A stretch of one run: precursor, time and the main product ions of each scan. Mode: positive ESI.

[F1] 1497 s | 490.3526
Peak | mass/charge | INTENSITY
1 | 336.392 | 15
2 | 347.178 | 183
3 | 417.339 | 25
4 | 434.281 | 40
5 | 445.464 | 25
6 | 455.368 | 11
7 | 472.364 | 149
8 | 473.367 | 999
9 | 474.201 | 20

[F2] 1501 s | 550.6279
Peak | mass/charge | INTENSITY
1 | 104.107 | 183
2 | 184.073 | 377
3 | 258.110 | 12
4 | 367.322 | 7
5 | 532.376 | 29
6 | 550.628 | 999

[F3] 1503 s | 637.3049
Peak | mass/charge | INTENSITY
1 | 147.117 | 14
2 | 239.047 | 14
3 | 295.109 | 13
4 | 337.024 | 63
5 | 393.086 | 155
6 | 469.117 | 43
7 | 525.180 | 379
8 | 581.242 | 999
9 | 637.304 | 140

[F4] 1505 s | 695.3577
Peak | mass/charge | INTENSITY
1 | 571.366 | 170
2 | 594.520 | 200
3 | 595.416 | 229
4 | 596.640 | 344
5 | 597.673 | 999
6 | 610.340 | 202
7 | 635.428 | 807
8 | 636.769 | 198
9 | 637.668 | 327
10 | 658.488 | 166
11 | 676.641 | 481
12 | 677.452 | 601
13 | 678.106 | 244
14 | 687.016 | 195

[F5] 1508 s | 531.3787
Peak | mass/charge | INTENSITY
1 | 120.966 | 118
2 | 123.117 | 31
3 | 156.139 | 53
4 | 164.008 | 123
5 | 265.177 | 87
6 | 293.136 | 77
7 | 368.324 | 187
8 | 377.302 | 324
9 | 419.197 | 53
10 | 419.300 | 999
11 | 459.379 | 37
12 | 475.262 | 34
13 | 488.284 | 87
14 | 516.401 | 57

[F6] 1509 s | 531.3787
Peak | mass/charge | INTENSITY
1 | 377.351 | 133
2 | 419.297 | 999
3 | 420.353 | 45
4 | 471.192 | 38
5 | 472.195 | 27
6 | 473.356 | 175
7 | 475.377 | 115
8 | 487.435 | 40
9 | 488.301 | 217
10 | 496.246 | 32
11 | 512.800 | 29
12 | 513.550 | 222
13 | 514.542 | 51
14 | 516.475 | 44

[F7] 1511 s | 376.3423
Peak | mass/charge | INTENSITY
1 | 83.062 | 169
2 | 95.068 | 76
3 | 97.120 | 54
4 | 109.144 | 34
5 | 111.088 | 54
6 | 113.037 | 369
7 | 124.982 | 35
8 | 131.043 | 999
9 | 191.211 | 33
10 | 255.259 | 44
11 | 275.312 | 43
12 | 293.300 | 35
13 | 358.397 | 108
14 | 359.322 | 64

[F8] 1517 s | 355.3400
Peak | mass/charge | INTENSITY
1 | 97.115 | 33
2 | 103.084 | 67
3 | 109.115 | 31
4 | 111.096 | 45
5 | 125.110 | 30
6 | 175.148 | 38
7 | 176.148 | 36
8 | 302.342 | 44
9 | 319.384 | 78
10 | 320.366 | 321
11 | 327.380 | 33
12 | 337.388 | 694
13 | 338.356 | 999
14 | 339.127 | 35

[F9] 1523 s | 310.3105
Peak | mass/charge | INTENSITY
1 | 156.185 | 113
2 | 165.184 | 119
3 | 166.135 | 89
4 | 198.136 | 215
5 | 212.097 | 271
6 | 213.235 | 195
7 | 226.289 | 342
8 | 240.236 | 224
9 | 250.290 | 80
10 | 254.249 | 375
11 | 275.317 | 80
12 | 280.350 | 447
13 | 292.234 | 999
14 | 293.244 | 237

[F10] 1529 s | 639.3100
Peak | mass/charge | INTENSITY
1 | 337.024 | 36
2 | 338.028 | 44
3 | 339.029 | 25
4 | 369.182 | 56
5 | 393.087 | 62
6 | 394.089 | 91
7 | 395.091 | 90
8 | 470.122 | 26
9 | 471.125 | 30
10 | 526.183 | 158
11 | 527.185 | 339
12 | 582.245 | 201
13 | 583.248 | 999
14 | 639.312 | 148

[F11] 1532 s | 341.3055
Peak | mass/charge | INTENSITY
1 | 95.126 | 142
2 | 111.108 | 97
3 | 123.103 | 166
4 | 165.163 | 83
5 | 229.233 | 83
6 | 267.224 | 286
7 | 281.297 | 643
8 | 285.234 | 408
9 | 295.241 | 98
10 | 296.310 | 87
11 | 299.242 | 419
12 | 305.274 | 152
13 | 323.305 | 999
14 | 324.226 | 223

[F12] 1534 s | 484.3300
Peak | mass/charge | INTENSITY
1 | 341.324 | 34
2 | 342.278 | 33
3 | 343.275 | 177
4 | 399.006 | 15
5 | 423.372 | 27
6 | 424.386 | 12
7 | 426.414 | 11
8 | 428.383 | 15
9 | 464.336 | 50
10 | 465.553 | 29
11 | 466.336 | 999
12 | 467.301 | 69
13 | 475.539 | 14

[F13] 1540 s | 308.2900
Peak | mass/charge | INTENSITY
1 | 152.149 | 152
2 | 164.151 | 189
3 | 175.164 | 90
4 | 177.125 | 65
5 | 180.196 | 83
6 | 182.179 | 82
7 | 189.200 | 66
8 | 192.245 | 137
9 | 194.248 | 181
10 | 208.249 | 77
11 | 220.279 | 267
12 | 234.247 | 167
13 | 290.284 | 999
14 | 291.198 | 187

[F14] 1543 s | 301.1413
Peak | mass/charge | INTENSITY
1 | 135.112 | 155
2 | 175.066 | 381
3 | 179.196 | 108
4 | 189.211 | 179
5 | 203.246 | 206
6 | 217.227 | 205
7 | 231.231 | 236
8 | 245.163 | 146
9 | 255.224 | 159
10 | 270.322 | 698
11 | 271.294 | 142
12 | 273.303 | 197
13 | 282.262 | 836
14 | 283.302 | 999

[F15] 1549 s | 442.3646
Peak | mass/charge | INTENSITY
1 | 255.205 | 96
2 | 256.160 | 79
3 | 357.176 | 367
4 | 368.350 | 75
5 | 379.310 | 204
6 | 382.411 | 92
7 | 384.423 | 107
8 | 385.240 | 118
9 | 396.435 | 90
10 | 400.355 | 79
11 | 406.408 | 85
12 | 407.363 | 104
13 | 424.343 | 999
14 | 425.314 | 677

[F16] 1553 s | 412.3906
Peak | mass/charge | INTENSITY
1 | 217.128 | 108
2 | 218.043 | 97
3 | 352.302 | 140
4 | 353.339 | 94
5 | 354.410 | 166
6 | 356.368 | 133
7 | 367.296 | 81
8 | 368.251 | 46
9 | 370.335 | 62
10 | 371.264 | 406
11 | 376.339 | 79
12 | 377.365 | 88
13 | 394.349 | 999
14 | 395.302 | 499

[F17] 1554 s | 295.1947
Peak | mass/charge | INTENSITY
1 | 97.126 | 111
2 | 111.112 | 95
3 | 151.118 | 116
4 | 165.100 | 92
5 | 181.151 | 116
6 | 193.213 | 101
7 | 196.238 | 122
8 | 207.144 | 104
9 | 235.172 | 82
10 | 238.209 | 465
11 | 249.246 | 105
12 | 259.208 | 101
13 | 277.250 | 999
14 | 278.218 | 177

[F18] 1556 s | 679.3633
Peak | mass/charge | INTENSITY
1 | 125.000 | 13
2 | 133.086 | 14
3 | 184.073 | 999
4 | 185.077 | 147
5 | 301.211 | 27
6 | 423.198 | 19
7 | 491.333 | 23
8 | 505.349 | 25
9 | 607.392 | 11
10 | 621.307 | 12

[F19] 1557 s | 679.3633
Peak | mass/charge | INTENSITY
1 | 184.044 | 999
2 | 185.148 | 69
3 | 301.267 | 53
4 | 423.288 | 99
5 | 491.458 | 51
6 | 505.496 | 47
7 | 567.458 | 51
8 | 619.623 | 43
9 | 621.370 | 263
10 | 622.421 | 63
11 | 643.668 | 31
12 | 660.619 | 102
13 | 661.538 | 360
14 | 662.647 | 165

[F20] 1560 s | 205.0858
Peak | mass/charge | INTENSITY
1 | 83.114 | 34
2 | 104.137 | 72
3 | 113.107 | 35
4 | 121.066 | 142
5 | 135.037 | 258
6 | 147.029 | 67
7 | 148.971 | 501
8 | 159.158 | 44
9 | 161.099 | 37
10 | 163.046 | 999
11 | 163.947 | 115
12 | 177.220 | 176
13 | 187.141 | 370
14 | 188.148 | 152

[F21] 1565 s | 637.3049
Peak | mass/charge | INTENSITY
1 | 147.117 | 15
2 | 239.047 | 13
3 | 295.109 | 12
4 | 337.024 | 61
5 | 393.086 | 152
6 | 469.117 | 44
7 | 525.180 | 378
8 | 581.242 | 999
9 | 637.304 | 147

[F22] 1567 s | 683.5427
Peak | mass/charge | INTENSITY
1 | 341.036 | 160
2 | 353.271 | 66
3 | 355.062 | 191
4 | 427.157 | 354
5 | 429.116 | 999
6 | 563.721 | 85
7 | 607.617 | 103
8 | 625.480 | 176
9 | 627.185 | 160
10 | 638.456 | 144
11 | 647.484 | 632
12 | 664.976 | 68
13 | 666.059 | 826
14 | 667.241 | 71

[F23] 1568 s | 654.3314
Peak | mass/charge | INTENSITY
1 | 309.341 | 33
2 | 310.244 | 56
3 | 311.318 | 23
4 | 398.382 | 14
5 | 553.572 | 12
6 | 596.455 | 31
7 | 597.464 | 65
8 | 598.401 | 99
9 | 623.719 | 61
10 | 624.699 | 37
11 | 635.604 | 95
12 | 636.661 | 330
13 | 637.415 | 999
14 | 638.361 | 21

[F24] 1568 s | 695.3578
Peak | mass/charge | INTENSITY
1 | 106.890 | 219
2 | 123.117 | 188
3 | 156.137 | 206
4 | 157.142 | 185
5 | 184.073 | 999
6 | 227.924 | 192
7 | 324.223 | 257
8 | 371.220 | 193
9 | 438.220 | 202
10 | 457.194 | 645
11 | 506.354 | 208
12 | 575.500 | 707
13 | 581.238 | 195
14 | 597.486 | 450

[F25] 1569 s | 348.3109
Peak | mass/charge | INTENSITY
1 | 95.086 | 471
2 | 114.086 | 258
3 | 121.101 | 401
4 | 123.116 | 341
5 | 136.061 | 492
6 | 150.145 | 272
7 | 154.120 | 999
8 | 325.855 | 267
9 | 330.279 | 840

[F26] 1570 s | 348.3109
Peak | mass/charge | INTENSITY
1 | 89.091 | 178
2 | 133.129 | 180
3 | 134.109 | 177
4 | 151.124 | 999
5 | 152.044 | 489
6 | 154.203 | 258
7 | 286.341 | 368
8 | 288.208 | 67
9 | 289.357 | 76
10 | 292.176 | 64
11 | 313.207 | 162
12 | 320.266 | 71
13 | 330.317 | 735
14 | 331.275 | 983

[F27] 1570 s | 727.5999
Peak | mass/charge | INTENSITY
1 | 146.982 | 431
2 | 183.999 | 69
3 | 184.072 | 162
4 | 362.744 | 76
5 | 369.181 | 264
6 | 522.422 | 97
7 | 543.400 | 634
8 | 544.404 | 999
9 | 587.202 | 72
10 | 607.565 | 101
11 | 613.268 | 639
12 | 643.297 | 86
13 | 668.396 | 81
14 | 669.330 | 684

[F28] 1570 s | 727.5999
Peak | mass/charge | INTENSITY
1 | 471.285 | 42
2 | 543.567 | 45
3 | 544.541 | 32
4 | 628.655 | 58
5 | 629.651 | 49
6 | 643.501 | 44
7 | 667.508 | 353
8 | 668.567 | 351
9 | 669.447 | 999
10 | 670.262 | 31
11 | 683.884 | 27
12 | 691.608 | 32
13 | 709.562 | 123
14 | 710.619 | 35

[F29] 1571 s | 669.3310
Peak | mass/charge | INTENSITY
1 | 181.026 | 96
2 | 245.094 | 34
3 | 283.109 | 27
4 | 301.157 | 83
5 | 313.120 | 68
6 | 339.172 | 11
7 | 369.183 | 692
8 | 383.198 | 14
9 | 501.143 | 38
10 | 557.206 | 343
11 | 613.269 | 999
12 | 637.305 | 13
13 | 669.331 | 430

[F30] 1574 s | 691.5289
Peak | mass/charge | INTENSITY
1 | 378.331 | 173
2 | 379.328 | 999
3 | 380.253 | 188
4 | 435.304 | 427
5 | 453.351 | 341
6 | 573.595 | 140
7 | 673.608 | 202
8 | 674.614 | 106

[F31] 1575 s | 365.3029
Peak | mass/charge | INTENSITY
1 | 97.052 | 370
2 | 151.137 | 92
3 | 165.133 | 58
4 | 207.210 | 62
5 | 243.254 | 57
6 | 291.316 | 57
7 | 305.308 | 81
8 | 307.195 | 111
9 | 309.266 | 68
10 | 323.366 | 57
11 | 329.317 | 156
12 | 346.361 | 57
13 | 347.348 | 999
14 | 348.273 | 270

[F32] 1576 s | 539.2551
Peak | mass/charge | INTENSITY
1 | 131.029 | 43
2 | 141.049 | 19
3 | 159.075 | 454
4 | 175.007 | 142
5 | 231.109 | 329
6 | 253.115 | 202
7 | 287.136 | 29
8 | 482.377 | 21
9 | 483.258 | 999
10 | 484.072 | 21
11 | 506.173 | 31
12 | 520.495 | 35
13 | 521.522 | 125
14 | 522.294 | 119

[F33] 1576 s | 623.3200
Peak | mass/charge | INTENSITY
1 | 433.153 | 5
2 | 434.158 | 9
3 | 435.159 | 8
4 | 565.245 | 7
5 | 566.250 | 64
6 | 567.253 | 150
7 | 623.316 | 999

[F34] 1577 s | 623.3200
Peak | mass/charge | INTENSITY
1 | 367.243 | 42
2 | 511.309 | 27
3 | 538.064 | 24
4 | 563.584 | 45
5 | 565.363 | 83
6 | 566.310 | 225
7 | 567.335 | 999
8 | 568.229 | 52
9 | 579.496 | 25
10 | 587.513 | 36
11 | 593.266 | 43
12 | 605.573 | 236
13 | 606.628 | 36
14 | 614.956 | 36

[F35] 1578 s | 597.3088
Peak | mass/charge | INTENSITY
1 | 341.277 | 128
2 | 353.287 | 127
3 | 485.126 | 100
4 | 512.315 | 109
5 | 537.355 | 408
6 | 538.516 | 109
7 | 539.409 | 213
8 | 540.228 | 124
9 | 541.350 | 439
10 | 555.624 | 112
11 | 561.477 | 149
12 | 578.736 | 328
13 | 579.535 | 999
14 | 580.495 | 946

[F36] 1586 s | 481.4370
Peak | mass/charge | INTENSITY
1 | 365.381 | 47
2 | 379.336 | 52
3 | 393.445 | 79
4 | 407.379 | 77
5 | 420.755 | 77
6 | 421.377 | 178
7 | 422.346 | 92
8 | 423.454 | 97
9 | 437.375 | 56
10 | 439.209 | 47
11 | 445.455 | 146
12 | 462.332 | 65
13 | 463.432 | 999
14 | 464.351 | 207

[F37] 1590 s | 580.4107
Peak | mass/charge | INTENSITY
1 | 376.324 | 24
2 | 395.373 | 18
3 | 440.343 | 17
4 | 475.474 | 10
5 | 478.393 | 19
6 | 496.409 | 999
7 | 497.149 | 40
8 | 522.424 | 11
9 | 524.440 | 215
10 | 525.273 | 99
11 | 562.437 | 111

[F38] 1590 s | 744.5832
Peak | mass/charge | INTENSITY
1 | 97.102 | 14
2 | 99.117 | 12
3 | 113.132 | 15
4 | 117.091 | 57
5 | 131.070 | 40
6 | 133.086 | 999
7 | 141.164 | 13
8 | 175.097 | 27
9 | 177.112 | 239
10 | 184.073 | 208
11 | 221.138 | 25
12 | 225.258 | 19
13 | 603.534 | 13
14 | 659.286 | 104

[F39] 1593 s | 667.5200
Peak | mass/charge | INTENSITY
1 | 120.158 | 53
2 | 123.116 | 54
3 | 162.005 | 43
4 | 184.074 | 75
5 | 210.003 | 43
6 | 311.295 | 223
7 | 312.296 | 58
8 | 313.659 | 47
9 | 376.260 | 166
10 | 440.292 | 218
11 | 496.352 | 999
12 | 524.350 | 268
13 | 543.400 | 78
14 | 580.409 | 766

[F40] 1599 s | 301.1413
Peak | mass/charge | INTENSITY
1 | 83.067 | 113
2 | 137.151 | 101
3 | 175.163 | 144
4 | 204.128 | 107
5 | 217.270 | 126
6 | 231.224 | 107
7 | 241.262 | 182
8 | 243.291 | 92
9 | 244.306 | 107
10 | 245.271 | 139
11 | 255.219 | 173
12 | 259.221 | 109
13 | 283.246 | 999
14 | 284.216 | 139

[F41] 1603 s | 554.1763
Peak | mass/charge | INTENSITY
1 | 315.213 | 32
2 | 369.394 | 35
3 | 449.486 | 27
4 | 469.216 | 44
5 | 491.362 | 44
6 | 494.391 | 31
7 | 496.454 | 46
8 | 511.300 | 29
9 | 519.425 | 88
10 | 535.674 | 64
11 | 536.441 | 409
12 | 537.557 | 999
13 | 538.318 | 30
14 | 545.771 | 28

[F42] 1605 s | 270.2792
Peak | mass/charge | INTENSITY
1 | 136.073 | 49
2 | 170.145 | 86
3 | 185.031 | 51
4 | 192.190 | 68
5 | 206.974 | 119
6 | 208.210 | 52
7 | 210.125 | 81
8 | 211.205 | 39
9 | 212.235 | 102
10 | 214.142 | 54
11 | 228.197 | 214
12 | 234.252 | 97
13 | 252.215 | 999
14 | 253.228 | 375

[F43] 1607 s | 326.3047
Peak | mass/charge | INTENSITY
1 | 95.086 | 421
2 | 97.101 | 269
3 | 109.101 | 426
4 | 111.117 | 128
5 | 123.117 | 201
6 | 137.133 | 85
7 | 151.148 | 56
8 | 165.163 | 34
9 | 249.258 | 124
10 | 267.268 | 975
11 | 296.294 | 38
12 | 298.311 | 590
13 | 308.294 | 110
14 | 326.310 | 999

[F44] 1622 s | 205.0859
Peak | mass/charge | INTENSITY
1 | 104.033 | 62
2 | 109.138 | 85
3 | 121.106 | 83
4 | 132.989 | 24
5 | 135.166 | 170
6 | 145.128 | 64
7 | 147.163 | 29
8 | 148.116 | 59
9 | 149.158 | 999
10 | 161.141 | 41
11 | 162.091 | 30
12 | 187.052 | 310
13 | 188.156 | 139
14 | 200.224 | 43

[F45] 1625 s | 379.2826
Peak | mass/charge | INTENSITY
1 | 207.212 | 56
2 | 237.296 | 50
3 | 239.227 | 55
4 | 295.157 | 49
5 | 319.122 | 120
6 | 321.310 | 121
7 | 323.245 | 177
8 | 334.340 | 58
9 | 335.390 | 70
10 | 337.363 | 48
11 | 343.339 | 104
12 | 360.700 | 106
13 | 361.327 | 999
14 | 362.217 | 133

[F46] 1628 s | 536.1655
Peak | mass/charge | INTENSITY
1 | 149.045 | 535
2 | 167.055 | 164
3 | 221.084 | 104
4 | 223.063 | 93
5 | 225.043 | 38
6 | 239.094 | 58
7 | 281.051 | 606
8 | 299.062 | 999
9 | 326.965 | 36
10 | 341.018 | 80
11 | 344.976 | 211
12 | 359.029 | 156
13 | 415.036 | 461
14 | 503.109 | 30

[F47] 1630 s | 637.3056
Peak | mass/charge | INTENSITY
1 | 147.117 | 14
2 | 239.047 | 13
3 | 295.109 | 12
4 | 337.024 | 61
5 | 353.187 | 12
6 | 393.086 | 153
7 | 469.117 | 45
8 | 525.180 | 368
9 | 581.242 | 999
10 | 637.302 | 142

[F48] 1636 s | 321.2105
Peak | mass/charge | INTENSITY
1 | 109.134 | 50
2 | 111.123 | 46
3 | 123.151 | 47
4 | 151.139 | 52
5 | 165.167 | 55
6 | 191.201 | 43
7 | 223.191 | 52
8 | 237.157 | 124
9 | 261.169 | 60
10 | 263.208 | 53
11 | 265.198 | 43
12 | 303.220 | 725
13 | 304.208 | 71
14 | 321.211 | 999

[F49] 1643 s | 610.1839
Peak | mass/charge | INTENSITY
1 | 149.045 | 152
2 | 167.055 | 53
3 | 221.084 | 273
4 | 225.043 | 24
5 | 239.094 | 149
6 | 281.051 | 126
7 | 285.009 | 293
8 | 299.061 | 207
9 | 344.976 | 45
10 | 355.070 | 999
11 | 400.985 | 102
12 | 415.036 | 103
13 | 418.995 | 69
14 | 489.056 | 28

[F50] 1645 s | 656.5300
Peak | mass/charge | INTENSITY
1 | 265.230 | 16
2 | 357.323 | 18
3 | 400.361 | 14
4 | 415.349 | 138
5 | 554.370 | 17
6 | 555.492 | 16
7 | 571.273 | 18
8 | 593.603 | 32
9 | 595.865 | 19
10 | 598.582 | 21
11 | 600.404 | 28
12 | 620.406 | 15
13 | 638.583 | 127
14 | 639.579 | 999

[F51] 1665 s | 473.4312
Peak | mass/charge | INTENSITY
1 | 173.224 | 195
2 | 239.152 | 202
3 | 244.244 | 596
4 | 286.355 | 120
5 | 347.362 | 107
6 | 387.309 | 177
7 | 389.239 | 211
8 | 391.202 | 111
9 | 409.314 | 240
10 | 413.198 | 157
11 | 415.386 | 142
12 | 417.338 | 354
13 | 455.516 | 999
14 | 456.418 | 193

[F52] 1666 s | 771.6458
Peak | mass/charge | INTENSITY
1 | 184.069 | 146
2 | 508.503 | 213
3 | 630.802 | 334
4 | 653.100 | 152
5 | 659.437 | 195
6 | 661.530 | 154
7 | 686.393 | 314
8 | 711.419 | 294
9 | 712.690 | 157
10 | 713.409 | 256
11 | 735.399 | 258
12 | 753.620 | 999
13 | 754.741 | 218
14 | 762.696 | 343

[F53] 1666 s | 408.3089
Peak | mass/charge | INTENSITY
1 | 220.143 | 193
2 | 221.161 | 949
3 | 222.168 | 214
4 | 248.182 | 79
5 | 249.169 | 354
6 | 250.160 | 999
7 | 266.145 | 726
8 | 267.087 | 91
9 | 294.179 | 71
10 | 334.351 | 84
11 | 362.340 | 612
12 | 390.318 | 98
13 | 391.357 | 91
14 | 406.337 | 306

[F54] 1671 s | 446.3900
Peak | mass/charge | INTENSITY
1 | 245.183 | 110
2 | 297.341 | 106
3 | 312.301 | 169
4 | 320.268 | 105
5 | 361.015 | 112
6 | 373.311 | 100
7 | 388.342 | 102
8 | 390.320 | 184
9 | 410.421 | 107
10 | 411.287 | 120
11 | 427.790 | 144
12 | 428.478 | 977
13 | 429.350 | 758
14 | 430.105 | 999

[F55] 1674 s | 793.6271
Peak | mass/charge | INTENSITY
1 | 425.001 | 147
2 | 509.435 | 145
3 | 608.701 | 461
4 | 673.694 | 254
5 | 709.412 | 212
6 | 732.607 | 305
7 | 733.473 | 668
8 | 751.036 | 320
9 | 758.236 | 153
10 | 775.710 | 999
11 | 776.738 | 185
12 | 778.569 | 234
13 | 779.478 | 148
14 | 784.367 | 280

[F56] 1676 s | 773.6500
Peak | mass/charge | INTENSITY
1 | 184.137 | 102
2 | 387.168 | 83
3 | 513.501 | 79
4 | 620.529 | 72
5 | 632.570 | 81
6 | 661.548 | 143
7 | 662.738 | 71
8 | 686.553 | 95
9 | 688.368 | 143
10 | 713.535 | 296
11 | 738.570 | 113
12 | 755.576 | 299
13 | 756.640 | 167
14 | 773.651 | 999

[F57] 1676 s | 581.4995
Peak | mass/charge | INTENSITY
1 | 337.025 | 46
2 | 393.085 | 50
3 | 412.292 | 14
4 | 413.299 | 29
5 | 440.288 | 37
6 | 441.293 | 83
7 | 469.115 | 26
8 | 479.342 | 14
9 | 496.353 | 184
10 | 497.355 | 999
11 | 525.179 | 129
12 | 525.349 | 15
13 | 563.405 | 19

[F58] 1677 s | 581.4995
Peak | mass/charge | INTENSITY
1 | 194.994 | 75
2 | 196.198 | 52
3 | 479.389 | 32
4 | 496.426 | 314
5 | 497.430 | 999
6 | 498.426 | 128
7 | 523.524 | 25
8 | 524.532 | 40
9 | 525.315 | 534
10 | 526.355 | 97
11 | 546.490 | 15
12 | 562.861 | 22
13 | 563.603 | 180
14 | 564.478 | 33

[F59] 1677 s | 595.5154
Peak | mass/charge | INTENSITY
1 | 167.979 | 489
2 | 197.081 | 65
3 | 291.195 | 180
4 | 292.200 | 195
5 | 376.258 | 245
6 | 377.262 | 208
7 | 384.228 | 68
8 | 385.234 | 103
9 | 426.312 | 96
10 | 427.314 | 267
11 | 449.240 | 999
12 | 510.292 | 577
13 | 510.369 | 68
14 | 511.371 | 580

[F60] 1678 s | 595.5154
Peak | mass/charge | INTENSITY
1 | 340.128 | 38
2 | 469.321 | 34
3 | 475.341 | 29
4 | 477.429 | 84
5 | 507.517 | 35
6 | 510.378 | 971
7 | 511.427 | 999
8 | 512.438 | 98
9 | 535.444 | 93
10 | 539.293 | 100
11 | 540.252 | 43
12 | 552.513 | 47
13 | 577.575 | 234
14 | 578.537 | 102

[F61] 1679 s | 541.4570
Peak | mass/charge | INTENSITY
1 | 156.089 | 999
2 | 201.111 | 125
3 | 244.190 | 69
4 | 253.136 | 76
5 | 313.210 | 70
6 | 420.359 | 85
7 | 421.431 | 104
8 | 457.543 | 114
9 | 481.261 | 150
10 | 483.390 | 97
11 | 505.286 | 91
12 | 523.369 | 638
13 | 524.395 | 606
14 | 533.039 | 89

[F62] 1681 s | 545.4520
Peak | mass/charge | INTENSITY
1 | 142.063 | 181
2 | 160.087 | 558
3 | 447.328 | 113
4 | 485.541 | 239
5 | 487.390 | 248
6 | 489.335 | 134
7 | 499.371 | 99
8 | 501.267 | 104
9 | 503.435 | 162
10 | 509.414 | 466
11 | 510.242 | 121
12 | 526.223 | 103
13 | 527.360 | 999
14 | 528.347 | 415

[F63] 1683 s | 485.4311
Peak | mass/charge | INTENSITY
1 | 100.063 | 754
2 | 163.196 | 131
3 | 198.178 | 144
4 | 226.262 | 123
5 | 228.179 | 242
6 | 244.131 | 999
7 | 297.238 | 103
8 | 298.341 | 315
9 | 326.374 | 187
10 | 425.294 | 261
11 | 426.406 | 112
12 | 449.439 | 156
13 | 467.329 | 779
14 | 468.346 | 287

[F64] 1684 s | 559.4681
Peak | mass/charge | INTENSITY
1 | 399.351 | 128
2 | 413.455 | 113
3 | 448.329 | 146
4 | 461.369 | 138
5 | 471.393 | 108
6 | 474.184 | 169
7 | 483.436 | 109
8 | 499.331 | 363
9 | 500.535 | 142
10 | 501.427 | 271
11 | 523.634 | 163
12 | 524.444 | 107
13 | 541.491 | 999
14 | 542.543 | 913

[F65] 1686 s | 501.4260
Peak | mass/charge | INTENSITY
1 | 116.042 | 223
2 | 361.326 | 114
3 | 375.379 | 130
4 | 417.191 | 143
5 | 419.376 | 126
6 | 427.378 | 100
7 | 441.253 | 343
8 | 442.357 | 102
9 | 443.405 | 303
10 | 444.776 | 124
11 | 465.471 | 122
12 | 466.521 | 114
13 | 483.399 | 999
14 | 484.393 | 749

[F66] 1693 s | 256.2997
Peak | mass/charge | INTENSITY
1 | 141.175 | 111
2 | 180.153 | 133
3 | 196.145 | 651
4 | 197.092 | 142
5 | 203.208 | 173
6 | 210.147 | 176
7 | 211.910 | 94
8 | 214.184 | 210
9 | 214.950 | 169
10 | 220.178 | 136
11 | 221.221 | 278
12 | 224.169 | 113
13 | 228.261 | 257
14 | 239.190 | 999

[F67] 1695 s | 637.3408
Peak | mass/charge | INTENSITY
1 | 165.031 | 150
2 | 229.098 | 27
3 | 239.083 | 25
4 | 241.062 | 76
5 | 297.125 | 124
6 | 337.024 | 19
7 | 353.188 | 999
8 | 393.086 | 51
9 | 469.157 | 21
10 | 525.156 | 57
11 | 525.223 | 241
12 | 581.203 | 92
13 | 581.284 | 940
14 | 637.344 | 978

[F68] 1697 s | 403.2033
Peak | mass/charge | INTENSITY
1 | 263.108 | 15
2 | 283.252 | 23
3 | 291.092 | 49
4 | 301.311 | 12
5 | 329.226 | 28
6 | 343.330 | 12
7 | 345.409 | 14
8 | 347.111 | 999
9 | 347.980 | 50
10 | 361.276 | 18
11 | 367.333 | 13
12 | 384.350 | 29
13 | 385.316 | 112
14 | 386.271 | 17

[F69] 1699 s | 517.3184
Peak | mass/charge | INTENSITY
1 | 117.045 | 95
2 | 321.132 | 462
3 | 323.096 | 917
4 | 377.199 | 80
5 | 433.105 | 67
6 | 439.370 | 95
7 | 443.381 | 113
8 | 457.319 | 170
9 | 459.238 | 155
10 | 461.390 | 153
11 | 471.500 | 68
12 | 481.543 | 81
13 | 499.357 | 999
14 | 500.295 | 198

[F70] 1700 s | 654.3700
Peak | mass/charge | INTENSITY
1 | 153.190 | 16
2 | 195.042 | 43
3 | 196.129 | 487
4 | 196.843 | 27
5 | 567.453 | 21
6 | 569.321 | 43
7 | 580.428 | 22
8 | 594.461 | 20
9 | 595.521 | 64
10 | 596.583 | 40
11 | 609.718 | 30
12 | 612.691 | 18
13 | 636.351 | 135
14 | 637.404 | 999

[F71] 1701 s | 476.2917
Peak | mass/charge | INTENSITY
1 | 195.126 | 166
2 | 225.221 | 42
3 | 357.320 | 37
4 | 364.337 | 31
5 | 385.357 | 94
6 | 391.077 | 49
7 | 416.316 | 32
8 | 420.318 | 54
9 | 431.419 | 53
10 | 441.373 | 999
11 | 457.508 | 88
12 | 458.481 | 214
13 | 459.360 | 702
14 | 460.005 | 40

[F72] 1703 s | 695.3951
Peak | mass/charge | INTENSITY
1 | 575.634 | 18
2 | 580.581 | 14
3 | 594.509 | 162
4 | 595.515 | 56
5 | 596.568 | 43
6 | 597.698 | 77
7 | 610.112 | 31
8 | 635.718 | 25
9 | 637.419 | 999
10 | 638.478 | 29
11 | 639.378 | 25
12 | 676.854 | 16
13 | 677.543 | 84
14 | 678.565 | 38

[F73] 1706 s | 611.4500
Peak | mass/charge | INTENSITY
1 | 149.045 | 166
2 | 221.084 | 256
3 | 222.085 | 106
4 | 239.094 | 121
5 | 240.094 | 77
6 | 281.051 | 89
7 | 282.051 | 83
8 | 285.010 | 133
9 | 286.009 | 109
10 | 299.061 | 147
11 | 300.062 | 125
12 | 355.070 | 703
13 | 356.070 | 999
14 | 416.036 | 125

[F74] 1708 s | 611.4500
Peak | mass/charge | INTENSITY
1 | 221.077 | 25
2 | 281.098 | 22
3 | 282.043 | 24
4 | 355.048 | 363
5 | 356.054 | 523
6 | 357.017 | 135
7 | 371.001 | 24
8 | 372.119 | 23
9 | 376.372 | 30
10 | 553.335 | 35
11 | 578.228 | 25
12 | 593.709 | 97
13 | 594.482 | 999
14 | 595.241 | 31

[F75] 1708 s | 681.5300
Peak | mass/charge | INTENSITY
1 | 102.068 | 36
2 | 102.127 | 63
3 | 117.091 | 79
4 | 133.086 | 587
5 | 161.117 | 28
6 | 175.096 | 34
7 | 177.112 | 181
8 | 184.072 | 43
9 | 221.138 | 45
10 | 376.263 | 27
11 | 508.483 | 22
12 | 510.368 | 251
13 | 594.425 | 999
14 | 681.535 | 169

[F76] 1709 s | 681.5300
Peak | mass/charge | INTENSITY
1 | 273.750 | 18
2 | 385.269 | 25
3 | 547.081 | 76
4 | 594.515 | 999
5 | 595.479 | 25
6 | 596.324 | 29
7 | 621.395 | 24
8 | 623.559 | 19
9 | 651.224 | 38
10 | 663.424 | 79
11 | 664.379 | 43
12 | 673.060 | 318
13 | 673.697 | 114
14 | 681.529 | 108

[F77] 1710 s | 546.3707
Peak | mass/charge | INTENSITY
1 | 459.483 | 115
2 | 461.515 | 70
3 | 462.139 | 114
4 | 473.486 | 74
5 | 486.532 | 137
6 | 487.488 | 452
7 | 488.566 | 100
8 | 489.430 | 252
9 | 505.403 | 71
10 | 511.376 | 96
11 | 528.919 | 281
12 | 529.532 | 999
13 | 530.439 | 747
14 | 538.611 | 85

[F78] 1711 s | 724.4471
Peak | mass/charge | INTENSITY
1 | 600.628 | 48
2 | 603.677 | 41
3 | 625.625 | 168
4 | 626.669 | 189
5 | 637.413 | 999
6 | 638.616 | 53
7 | 639.320 | 74
8 | 640.101 | 41
9 | 664.490 | 47
10 | 666.665 | 66
11 | 681.560 | 83
12 | 705.630 | 55
13 | 706.539 | 201
14 | 707.475 | 146

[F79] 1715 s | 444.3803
Peak | mass/charge | INTENSITY
1 | 180.161 | 95
2 | 311.328 | 319
3 | 318.319 | 302
4 | 325.371 | 444
5 | 359.124 | 238
6 | 370.398 | 92
7 | 381.357 | 82
8 | 384.370 | 130
9 | 386.452 | 141
10 | 388.465 | 126
11 | 401.318 | 84
12 | 409.317 | 135
13 | 426.363 | 999
14 | 427.313 | 686

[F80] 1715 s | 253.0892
Peak | mass/charge | INTENSITY
1 | 59.068 | 204
2 | 138.108 | 578
3 | 139.085 | 128
4 | 140.142 | 212
5 | 153.128 | 265
6 | 154.145 | 100
7 | 178.156 | 168
8 | 180.183 | 898
9 | 181.180 | 311
10 | 195.060 | 465
11 | 196.151 | 785
12 | 211.082 | 119
13 | 235.195 | 999
14 | 236.171 | 402

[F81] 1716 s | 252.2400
Peak | mass/charge | INTENSITY
1 | 113.107 | 37
2 | 138.169 | 383
3 | 140.161 | 178
4 | 153.158 | 254
5 | 153.941 | 10
6 | 155.197 | 67
7 | 180.188 | 999
8 | 195.210 | 110
9 | 196.006 | 10
10 | 210.173 | 16
11 | 234.140 | 20
12 | 235.201 | 17

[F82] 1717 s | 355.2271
Peak | mass/charge | INTENSITY
1 | 103.067 | 235
2 | 104.092 | 46
3 | 175.067 | 148
4 | 176.134 | 92
5 | 239.179 | 117
6 | 267.094 | 95
7 | 270.106 | 42
8 | 295.267 | 117
9 | 296.178 | 44
10 | 299.199 | 697
11 | 319.354 | 133
12 | 320.358 | 76
13 | 337.388 | 999
14 | 338.307 | 172

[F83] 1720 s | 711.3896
Peak | mass/charge | INTENSITY
1 | 594.071 | 84
2 | 595.585 | 373
3 | 596.565 | 65
4 | 613.672 | 82
5 | 625.544 | 61
6 | 626.430 | 72
7 | 647.961 | 70
8 | 651.475 | 156
9 | 652.682 | 76
10 | 653.507 | 999
11 | 675.481 | 73
12 | 692.647 | 99
13 | 693.554 | 245
14 | 694.540 | 103

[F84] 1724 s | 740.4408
Peak | mass/charge | INTENSITY
1 | 455.319 | 77
2 | 599.712 | 82
3 | 628.833 | 99
4 | 642.600 | 96
5 | 653.392 | 999
6 | 655.261 | 286
7 | 680.657 | 282
8 | 681.561 | 235
9 | 682.521 | 214
10 | 697.582 | 253
11 | 698.547 | 96
12 | 704.454 | 102
13 | 722.509 | 719
14 | 723.515 | 407

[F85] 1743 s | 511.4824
Peak | mass/charge | INTENSITY
1 | 255.219 | 108
2 | 353.272 | 90
3 | 385.348 | 85
4 | 426.177 | 117
5 | 427.310 | 246
6 | 450.289 | 136
7 | 451.293 | 229
8 | 453.370 | 204
9 | 455.333 | 108
10 | 465.380 | 103
11 | 469.433 | 83
12 | 493.375 | 999
13 | 494.495 | 368
14 | 502.986 | 268

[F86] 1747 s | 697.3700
Peak | mass/charge | INTENSITY
1 | 102.128 | 276
2 | 103.131 | 55
3 | 106.888 | 17
4 | 120.966 | 49
5 | 171.136 | 20
6 | 227.201 | 25
7 | 311.294 | 42
8 | 393.091 | 33
9 | 525.180 | 45
10 | 577.518 | 163
11 | 581.243 | 20
12 | 599.500 | 105
13 | 637.303 | 999
14 | 638.313 | 31

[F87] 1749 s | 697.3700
Peak | mass/charge | INTENSITY
1 | 573.596 | 23
2 | 577.594 | 68
3 | 594.546 | 22
4 | 595.644 | 28
5 | 599.585 | 397
6 | 612.254 | 60
7 | 637.409 | 999
8 | 638.464 | 185
9 | 639.603 | 63
10 | 640.549 | 25
11 | 646.966 | 22
12 | 678.893 | 31
13 | 679.586 | 103
14 | 680.472 | 65

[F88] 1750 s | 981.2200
Peak | mass/charge | INTENSITY
1 | 716.662 | 744
2 | 717.752 | 478
3 | 845.249 | 409
4 | 856.683 | 359
5 | 860.049 | 417
6 | 860.770 | 444
7 | 895.764 | 880
8 | 896.612 | 855
9 | 920.723 | 743
10 | 922.986 | 429
11 | 945.789 | 542
12 | 962.808 | 817
13 | 963.709 | 999
14 | 964.896 | 614

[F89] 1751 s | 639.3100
Peak | mass/charge | INTENSITY
1 | 369.435 | 139
2 | 393.196 | 119
3 | 394.215 | 145
4 | 395.270 | 116
5 | 563.305 | 119
6 | 579.506 | 255
7 | 581.613 | 157
8 | 582.329 | 197
9 | 583.375 | 999
10 | 594.559 | 306
11 | 611.595 | 162
12 | 621.422 | 508
13 | 622.457 | 126
14 | 630.747 | 128

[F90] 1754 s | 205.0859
Peak | mass/charge | INTENSITY
1 | 69.087 | 48
2 | 121.071 | 317
3 | 135.097 | 371
4 | 145.164 | 88
5 | 147.082 | 406
6 | 147.928 | 46
7 | 149.037 | 980
8 | 161.080 | 125
9 | 163.114 | 999
10 | 169.116 | 69
11 | 171.136 | 81
12 | 177.041 | 99
13 | 187.200 | 711
14 | 188.132 | 140

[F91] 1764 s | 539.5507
Peak | mass/charge | INTENSITY
1 | 270.249 | 999
2 | 270.864 | 50
3 | 283.106 | 19
4 | 345.232 | 23
5 | 408.365 | 23
6 | 479.416 | 50
7 | 481.254 | 21
8 | 483.448 | 21
9 | 503.398 | 26
10 | 506.210 | 70
11 | 507.173 | 27
12 | 521.622 | 149
13 | 522.298 | 229
14 | 523.273 | 38

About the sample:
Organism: Homo sapiens
Acquired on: LTQ Orbitrap Velos
Material: primary human airway epithelial cells
Method: lipidomics, positive mode, LTQ Orbitrap Velos, HSS T3 column
Extract: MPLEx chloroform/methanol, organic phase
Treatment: mock infection
Time: 36 h
Data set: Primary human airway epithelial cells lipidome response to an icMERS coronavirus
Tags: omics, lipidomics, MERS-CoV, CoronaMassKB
